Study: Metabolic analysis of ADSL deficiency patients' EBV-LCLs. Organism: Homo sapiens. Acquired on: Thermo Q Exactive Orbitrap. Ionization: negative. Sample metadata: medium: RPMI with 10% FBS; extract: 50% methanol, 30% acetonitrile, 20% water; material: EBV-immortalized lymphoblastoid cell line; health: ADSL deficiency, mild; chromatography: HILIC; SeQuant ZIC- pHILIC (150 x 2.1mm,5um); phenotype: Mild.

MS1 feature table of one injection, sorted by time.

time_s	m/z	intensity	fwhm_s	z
1100	216.931	1.0e5	10	-
1100	366.870	8.4e4	13	-
1100	488.809	8.4e4	10	-
1100	360.827	7.4e4	9	-
1100	570.728	7.3e4	19	-
1102	161.957	1.2e5	13	-
1102	158.950	9.4e4	10	-
1102	548.747	9.3e4	18	-
1102	586.702	8.1e4	10	-
1102	196.932	7.3e4	15	-
1102	360.837	7.1e4	13	-
1102	384.816	6.2e4	12	-
1102	504.757	5.8e4	8	-
1102	198.963	5.7e4	15	-
1102	85.013	4.9e4	10	-
1103	278.852	2.9e5	13	-
1103	464.764	2.7e5	17	-
1103	238.898	2.2e5	13	-
1103	74.968	1.8e5	15	-
1103	172.926	1.6e5	14	-
1103	183.965	1.1e5	15	-
1103	196.906	1.1e5	13	-
1103	400.790	6.5e4	10	-
1103	256.870	5.6e4	9	-
1103	117.955	5.2e4	15	-
1104	94.993	6.2e5	33	-
1104	260.906	6.2e5	13	-
1104	282.888	5.1e5	14	-
1104	298.862	4.2e5	10	-
1104	358.800	4.0e5	10	-
1104	398.792	2.3e5	13	-
1104	156.913	2.0e5	13	-
1104	119.002	1.9e5	15	-
1104	344.824	1.7e5	15	-
1104	218.914	1.7e5	11	-
1104	144.954	1.5e5	15	-
1104	442.783	1.5e5	11	-
1104	360.798	1.3e5	11	-
1104	382.844	1.3e5	13	-
1104	338.816	1.2e5	10	-
1104	422.798	1.1e5	10	-
1104	134.926	1.1e5	14	-
1104	300.860	1.0e5	10	-
1104	504.783	9.8e4	13	-
1104	182.910	9.1e4	9	-
1104	458.757	8.4e4	6	-
1104	284.886	8.1e4	13	-
1104	520.756	8.0e4	8	-
1104	294.826	6.9e4	9	-
1104	111.009	5.9e4	20	-
1104	496.712	5.8e4	8	-
1104	482.736	5.5e4	8	-
1104	210.882	5.4e4	8	-
1105	141.974	5.1e5	17	-
1105	336.818	4.5e5	10	-
1105	97.984	3.7e5	15	-
1105	100.965	2.8e5	15	-
1105	420.801	2.7e5	13	-
1105	292.828	2.5e5	10	-
1105	254.863	2.3e5	14	-
1105	322.842	2.0e5	11	-
1105	156.940	2.0e5	17	-
1105	254.872	1.9e5	10	-
1105	177.931	1.4e5	13	-
1105	436.775	1.2e5	9	-
1105	262.903	9.7e4	13	-
1105	219.166	8.5e4	10	-
1105	564.720	7.5e4	11	-
1105	374.774	7.3e4	8	-
1105	222.903	6.9e4	10	-
1105	256.864	6.4e4	14	-
1105	526.764	6.3e4	9	-
1105	466.762	6.3e4	9	-
1105	542.737	5.0e4	10	-
1107	123.981	1.5e5	15	-
1107	480.738	1.4e5	13	-
1107	134.970	1.2e5	11	-
1107	398.819	1.2e5	10	-
1107	116.947	1.0e5	9	-
1107	414.766	9.0e4	10	-
1107	196.926	8.6e4	14	-
1107	127.897	8.1e4	32	-
1107	190.892	7.8e4	10	-
1107	406.824	6.3e4	15	-
1107	242.895	6.2e4	8	-
1107	202.946	5.8e4	6	-
1107	219.143	5.1e4	27	-
1107	114.980	4.9e4	11	-
1108	219.186	8.3e4	27	-
1108	360.863	5.2e4	9	-
1108	174.915	5.0e4	10	-
1109	219.164	9.4e4	57	-
1109	96.989	7.2e4	8	-
1109	129.019	5.9e4	19	-
1109	115.004	5.5e4	13	-
1109	160.942	5.2e4	6	-
1109	194.949	4.9e4	13	-
1110	125.900	1.9e5	15	-
1110	320.835	6.0e4	18	-
1112	196.867	6.5e4	47	-
